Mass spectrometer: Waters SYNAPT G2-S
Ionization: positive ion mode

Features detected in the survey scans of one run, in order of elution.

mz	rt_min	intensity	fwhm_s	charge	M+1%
59.061	18.62	3.6e2	6	-	-
451.350	18.62	3.3e2	4	-	-
564.329	18.62	3.2e2	8	-	-
407.220	18.62	5.2e2	3	1	37
410.790	18.62	5.2e2	2	-	-
558.420	18.62	3.9e2	3	-	-
327.335	18.62	3.9e2	1	-	-
372.102	18.62	3.6e2	5	-	-
458.817	18.62	3.2e2	2	-	-
487.829	18.62	3.2e2	2	-	-
452.321	18.63	5.8e2	1	-	-
356.073	18.63	3.7e2	3	-	-
209.012	18.63	3.2e2	2	-	-
503.322	18.63	3.2e2	2	-	-
279.095	18.63	5.8e2	8	-	-
420.967	18.63	3.0e2	1	-	-
454.437	18.63	5.9e2	2	-	-
466.819	18.63	5.8e2	1	-	-
530.378	18.63	3.3e2	2	-	-
332.728	18.63	3.2e2	8	-	-
636.305	18.63	3.1e2	5	-	-
481.323	18.64	3.3e2	1	-	-
445.314	18.64	3.0e2	1	1	46
499.294	18.64	3.0e2	11	-	-
478.271	18.64	5.6e2	4	-	-
550.321	18.64	5.4e2	1	-	-
379.306	18.64	3.5e2	4	-	-
277.039	18.64	3.5e2	1	-	-
396.266	18.64	4.0e2	4	-	-
444.307	18.64	3.5e2	4	-	-
388.754	18.64	3.1e2	6	-	-
294.217	18.65	4.5e2	6	-	-
336.347	18.65	3.9e2	4	-	-
240.986	18.65	3.5e2	3	-	-
529.381	18.65	3.4e2	8	-	-
444.351	18.68	4.0e2	6	-	-
551.392	18.69	3.8e2	5	-	-
363.285	18.69	3.1e2	16	-	-
382.290	18.69	5.1e2	6	-	-
563.339	18.69	3.0e2	4	-	-
